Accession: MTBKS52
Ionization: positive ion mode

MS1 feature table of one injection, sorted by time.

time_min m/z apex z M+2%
0.12 145.938 3.3e1 - -
0.12 258.894 1.5e1 - -
0.14 158.004 1.5e1 - -
0.16 135.952 1.5e1 - -
0.17 118.945 1.2e1 - -
0.18 107.951 1.0e1 - -
0.20 135.948 1.6e1 - -
0.31 145.935 3.2e1 - -
0.32 118.948 1.6e1 - -
0.32 258.889 1.2e1 - -
0.33 143.966 3.0e1 - -
0.33 142.964 1.4e1 - -
0.34 143.962 2.6e1 - -
0.35 118.943 1.3e1 - -
0.36 112.961 1.3e1 - -
0.36 142.969 1.5e1 - -
0.36 107.955 1.2e1 - -
0.39 186.961 2.7e1 - -
0.41 128.957 4.8e1 - -
0.42 143.962 2.4e1 - -
0.43 135.950 1.6e1 - -
0.46 158.008 1.8e1 - -
0.47 107.954 1.4e1 - -
0.47 118.946 1.1e1 - -
0.48 142.964 1.4e1 - -
0.49 145.934 3.1e1 - -
0.49 159.971 1.3e1 - -
0.49 195.923 1.0e1 - -
0.52 186.963 3.4e1 - -
0.52 182.973 1.1e1 - -
0.53 158.007 1.2e1 - -
0.55 159.969 1.1e1 - -
0.56 117.938 2.6e1 - -
0.57 118.944 1.9e1 - -
0.59 241.891 1.6e1 - -
0.59 154.969 1.3e1 - -
0.59 258.896 1.2e1 - -
0.59 140.957 1.1e1 - -
0.60 114.969 1.4e1 - -
0.61 145.934 2.5e1 - -
0.65 135.950 1.8e1 - -
0.66 128.957 3.3e1 - -
0.69 152.042 2.2e1 - -
0.70 452.897 4.5e1 - -
0.70 786.819 3.4e1 - -
0.70 298.946 2.9e1 - -
0.70 754.855 2.3e1 - -
0.70 869.830 2.3e1 - -
0.70 102.024 1.3e1 - -
0.70 303.896 1.3e1 - -
0.71 123.044 5.0e1 - -
0.71 613.880 5.0e1 - -
0.71 612.891 4.8e1 - -
0.71 614.866 4.7e1 - -
0.71 232.930 4.7e1 - -
0.71 785.821 3.9e1 - -
0.71 611.889 3.8e1 - -
0.71 105.007 3.6e1 - -
0.71 899.799 3.2e1 - -
0.71 115.991 2.3e1 - -
0.71 599.813 2.0e1 - -
0.71 726.872 1.8e1 - -
0.71 985.778 1.6e1 - -
0.71 886.314 1.0e1 - -
0.72 411.930 4.6e1 - -
0.72 368.883 3.7e1 - -
0.72 450.910 3.5e1 - -
0.72 130.021 3.4e1 - -
0.72 610.898 3.3e1 - -
0.72 129.026 3.3e1 - -
0.72 110.267 3.1e1 - -
0.72 570.843 2.3e1 - -
0.72 149.959 2.2e1 - -
0.72 569.834 2.0e1 - -
0.72 711.798 2.0e1 - -
0.72 582.904 1.8e1 - -
0.72 585.902 1.6e1 - -
0.72 770.813 1.2e1 - -
0.72 1013.787 1.0e1 - -
0.73 296.951 4.8e1 - -
0.73 327.904 4.7e1 - -
0.73 525.908 4.5e1 - -
0.73 113.969 4.3e1 - -
0.73 482.860 4.2e1 - -
0.73 483.865 3.6e1 - -
0.73 145.946 3.1e1 - -
0.73 286.896 2.4e1 - -
0.73 265.940 2.2e1 - -
0.73 400.839 2.0e1 - -
0.73 474.838 1.6e1 - -
0.74 133.002 3.3e1 - -
0.74 153.035 2.4e1 - -
0.74 629.780 1.3e1 - -
0.85 120.070 3.9e1 - -
0.86 299.002 3.0e1 - -
0.87 252.986 4.1e1 - -
0.87 177.067 3.9e1 - -
0.87 118.088 3.6e1 - -
0.87 158.926 2.4e1 - -
0.88 564.231 4.6e1 - -
0.88 261.047 1.8e1 - -
0.94 112.055 4.8e1 - -
0.94 109.031 3.4e1 - -
0.94 1125.328 3.1e1 - -
0.94 351.082 2.5e1 - -
0.94 541.650 2.5e1 - -
0.95 836.140 3.8e1 - -
0.95 645.173 3.2e1 - -
0.95 115.042 1.8e1 - -
0.95 104.069 1.6e1 - -
0.96 776.113 4.4e1 - -
0.96 1201.264 4.2e1 - -
0.96 805.184 3.7e1 - -
0.96 644.189 3.3e1 - -
0.96 613.165 3.0e1 - -
0.96 397.047 2.7e1 - -
0.96 499.121 2.7e1 - -
0.96 455.014 2.6e1 - -
0.96 494.020 2.1e1 - -
0.96 363.004 1.7e1 - -
0.97 275.998 3.7e1 - -
0.97 531.064 2.2e1 - -
0.98 185.013 4.5e1 - -
0.98 501.040 3.9e1 - -
0.98 603.049 1.6e1 - -
0.99 495.021 2.6e1 - -
0.99 486.044 2.0e1 - -
0.99 102.054 1.6e1 - -
0.99 105.113 1.3e1 - -
0.99 106.049 1.1e1 - -
1.00 837.144 2.4e1 - -
1.00 593.023 1.8e1 - -
1.00 174.897 1.6e1 - -
1.00 457.013 1.4e1 - -
1.01 157.012 2.9e1 - -
1.01 874.084 2.5e1 - -
1.01 433.017 1.6e1 - -
1.01 203.058 1.4e1 - -
1.01 455.125 3.0e1 - -
1.01 463.071 2.0e1 - -
1.01 576.102 1.4e1 - -
1.01 229.980 1.0e1 - -
1.02 518.003 2.0e1 - -
1.03 490.181 2.5e1 - -
1.04 305.132 1.3e1 - -
1.05 495.027 4.2e1 - -
1.05 397.041 2.3e1 - -
1.05 276.127 2.1e1 - -
1.06 145.051 1.3e1 - -
1.06 279.058 1.2e1 - -
1.07 230.996 1.8e1 - -
1.07 509.027 9.5e0 - -
1.09 128.958 1.3e1 - -
1.10 113.030 1.3e1 - -
1.11 227.023 3.3e1 - -
1.12 322.976 2.8e1 - -
1.12 125.027 1.1e1 - -
1.13 321.970 2.0e1 - -
1.13 159.947 1.4e1 - -
1.14 169.016 3.8e1 - -
1.14 205.955 2.5e1 - -
1.14 130.972 1.3e1 - -
1.15 363.011 2.2e1 - -
1.16 393.987 1.5e1 - -
1.17 169.018 3.2e1 - -
1.17 134.053 9.6e0 - -
1.18 543.138 4.7e1 - -
1.18 247.053 2.8e1 - -
1.18 143.037 1.5e1 - -
1.18 366.111 1.0e1 - -
1.19 143.965 1.5e1 - -
1.20 147.078 1.6e1 - -
1.21 325.048 3.1e1 - -
1.22 141.963 3.4e1 - -
1.23 158.967 2.3e1 - -
1.25 169.019 1.1e1 - -
1.26 495.022 1.1e1 - -
1.27 128.957 2.6e1 - -
1.27 117.938 1.1e1 - -
1.28 148.063 2.7e1 - -
1.29 277.109 4.8e1 - -
1.29 241.976 1.2e1 - -
1.31 136.067 4.9e1 - -
1.31 101.025 1.8e1 - -
1.31 130.051 1.7e1 - -
1.31 145.968 1.5e1 - -
1.31 382.095 1.4e1 - -
1.32 112.053 2.7e1 - -
1.32 147.086 1.6e1 - -
1.33 124.041 3.1e1 - -
1.33 130.093 2.8e1 - -
1.33 111.031 1.0e1 - -
1.34 261.063 2.0e1 - -
1.36 130.972 2.2e1 - -
1.36 189.043 1.4e1 - -
1.37 158.969 2.7e1 - -
1.40 191.022 1.4e1 - -
1.40 469.971 1.1e1 - -
1.41 231.010 2.3e1 - -
1.41 453.978 2.0e1 - -
1.41 123.058 1.6e1 - -
1.41 134.046 1.3e1 - -
1.42 263.958 1.4e1 - -
1.43 104.057 3.4e1 - -
1.43 401.968 1.4e1 - -
1.44 175.028 2.3e1 - -
1.45 431.970 2.2e1 - -
1.45 308.089 1.1e1 - -
1.45 152.065 1.0e1 - -
1.47 307.086 2.6e1 - -
1.47 308.097 1.2e1 - -
1.48 113.026 4.1e1 - -
1.48 391.977 1.4e1 - -
1.49 222.064 4.4e1 - -
1.49 125.027 3.7e1 - -
1.49 452.987 3.1e1 - -
1.49 148.064 2.1e1 - -
1.50 405.986 4.7e1 - -
1.50 462.985 3.6e1 1 -
1.50 143.039 3.2e1 - -
1.50 409.021 1.6e1 - -
1.50 348.084 1.5e1 - -
1.50 187.025 1.3e1 - -
1.51 445.985 1.0e1 - -
1.51 111.012 5.0e1 - -
1.51 442.990 1.8e1 - -
1.51 123.014 1.3e1 - -
1.52 381.081 2.3e1 - -
1.52 189.128 2.2e1 - -
1.52 130.022 1.4e1 - -
1.53 201.962 3.1e1 - -
1.54 440.987 4.1e1 - -
1.54 291.963 2.2e1 - -
1.54 435.984 1.1e1 - -
1.55 409.028 3.8e1 - -
1.55 322.006 3.2e1 - -
1.55 143.962 1.7e1 - -
1.55 369.005 1.2e1 - -
1.56 215.022 4.9e1 - -
1.56 287.983 3.3e1 - -
1.56 191.980 1.2e1 - -
1.56 202.967 1.2e1 - -
1.56 335.958 3.1e1 - -
1.56 248.039 2.0e1 - -
1.57 157.020 2.4e1 - -
1.57 277.041 1.6e1 - -
1.57 104.108 1.6e1 - -
1.59 406.154 1.7e1 - -
1.62 113.969 3.3e1 - -
1.63 348.074 1.5e1 - -
1.63 287.976 1.5e1 - -
1.64 337.599 2.6e1 - -
1.65 141.964 4.9e1 - -
1.65 114.979 1.0e1 - -
1.66 228.973 3.1e1 - -
1.66 117.938 1.3e1 - -
1.67 348.086 2.0e1 - -
1.67 673.198 1.7e1 - -
1.67 338.095 1.6e1 - -
1.67 544.145 1.3e1 - -
1.68 139.007 1.6e1 - -
1.68 229.984 1.1e1 - -
1.69 143.040 1.0e1 - -
1.69 381.078 1.0e1 - -
1.70 228.976 3.2e1 - -
1.70 186.970 1.8e1 - -
1.70 261.062 1.0e1 - -
1.72 128.956 4.1e1 - -
1.72 184.992 1.2e1 - -
1.72 145.936 1.5e1 - -
1.74 170.088 4.1e1 - -
1.78 121.069 3.1e1 - -
1.78 696.087 3.6e1 - -
1.79 313.578 2.3e1 - -
1.79 278.575 1.5e1 - -
1.79 361.006 1.2e1 - -
1.80 515.130 2.5e1 - -
1.81 229.162 4.4e1 - -
1.83 159.031 1.2e1 - -
1.84 130.969 3.0e1 - -
1.84 145.018 1.5e1 - -
1.85 130.973 3.5e1 - -
1.86 113.968 4.4e1 - -
1.86 245.068 2.5e1 - -
1.87 538.138 4.5e1 - -
1.87 119.054 4.0e1 - -
1.87 137.085 2.9e1 - -
1.88 166.066 5.0e1 - -
1.88 189.963 4.6e1 - -
1.88 152.062 3.3e1 - -
1.88 666.083 3.1e1 - -
1.88 259.053 2.5e1 - -
1.88 124.051 1.2e1 - -
1.88 418.141 1.1e1 - -
1.89 219.139 4.2e1 - -
1.89 298.576 3.8e1 - -
1.89 275.571 2.6e1 - -
1.89 275.025 2.4e1 - -
1.89 213.132 1.7e1 - -
1.89 290.983 1.7e1 - -
1.89 230.995 1.6e1 - -
1.89 215.983 1.2e1 - -
1.89 111.030 1.3e1 - -
1.89 287.982 1.0e1 - -
1.90 219.056 1.9e1 - -
1.91 143.121 1.0e1 - -
1.92 170.051 4.7e1 - -
1.92 169.015 3.9e1 - -
1.92 145.014 1.3e1 - -
1.92 139.032 1.0e1 - -
1.93 205.039 3.5e1 - -
1.93 142.054 2.7e1 - -
1.93 143.965 1.4e1 - -
1.94 130.056 1.8e1 - -
1.95 449.228 1.3e1 - -
1.96 133.111 3.8e1 - -
1.99 241.161 4.1e1 - -
2.00 141.964 4.7e1 - -
2.02 128.955 3.9e1 - -
2.02 116.075 2.3e1 - -
2.03 288.212 3.1e1 - -
2.03 193.135 2.2e1 - -
2.03 260.202 1.5e1 - -
2.09 241.162 2.4e1 - -
2.10 261.149 4.7e1 - -
2.11 202.958 1.2e1 - -
2.14 251.111 1.2e1 - -
2.14 112.966 1.1e1 - -
2.17 384.020 1.4e1 - -
2.17 114.973 1.4e1 - -
2.19 130.972 4.2e1 - -
2.19 481.124 1.5e1 - -
2.19 115.968 1.4e1 - -
2.19 143.965 1.2e1 - -
2.20 568.139 2.2e1 - -
2.21 141.962 4.1e1 - -
2.22 128.954 4.1e1 - -
2.23 220.036 1.0e1 - -
2.25 291.091 1.8e1 - -
2.25 158.005 1.4e1 - -
2.25 361.190 1.0e1 - -
2.26 115.972 1.1e1 - -
2.27 351.119 2.6e1 - -
2.28 239.107 1.8e1 - -
2.29 186.964 3.0e1 - -
2.30 268.104 1.0e1 - -
2.31 538.136 3.7e1 - -
2.31 111.988 1.2e1 - -
2.32 189.128 4.8e1 - -
2.32 243.050 1.0e1 - -
2.34 114.974 2.0e1 - -
2.34 117.940 1.2e1 - -
2.35 203.060 1.8e1 - -
2.36 374.113 5.0e1 - -
2.36 179.056 2.0e1 - -
2.38 314.195 1.3e1 - -
2.38 459.225 9.7e0 - -
2.39 215.145 2.4e1 - -
2.41 128.956 4.7e1 - -
2.41 112.020 1.0e1 - -
2.43 145.937 1.5e1 - -
2.44 187.067 3.0e1 - -
2.44 169.054 2.7e1 - -
2.44 115.967 1.9e1 - -
2.44 145.931 1.4e1 - -
2.46 112.961 1.4e1 - -
2.47 138.055 9.4e0 - -
2.49 111.022 2.2e1 - -
2.49 158.010 1.6e1 - -
2.49 117.939 1.1e1 - -
2.49 114.979 1.2e1 - -
2.50 286.183 3.1e1 - -
2.50 452.167 1.6e1 - -
2.51 171.033 2.2e1 - -
2.52 189.962 4.7e1 - -
2.52 215.140 1.5e1 - -
2.52 113.006 1.4e1 - -
2.55 107.051 2.3e1 - -
2.55 103.057 4.6e1 - -
2.56 338.108 2.0e1 - -
2.57 188.044 3.3e1 - -
2.57 145.931 1.1e1 - -
2.58 115.970 1.6e1 - -
2.59 100.081 9.6e0 - -
2.60 179.072 2.7e1 - -
2.60 117.940 1.3e1 - -
2.61 368.104 4.2e1 - -
2.62 169.983 1.0e1 - -
2.64 317.190 2.5e1 - -
2.64 169.055 2.3e1 - -
2.64 145.935 1.5e1 - -
2.66 137.028 2.5e1 - -
2.66 227.110 4.2e1 - -
2.66 217.112 4.0e1 - -
2.66 195.129 3.8e1 - -
2.67 165.059 2.5e1 - -
2.68 169.977 1.0e1 - -
2.71 202.113 2.9e1 - -
2.71 422.171 2.0e1 - -
2.71 114.975 1.6e1 - -
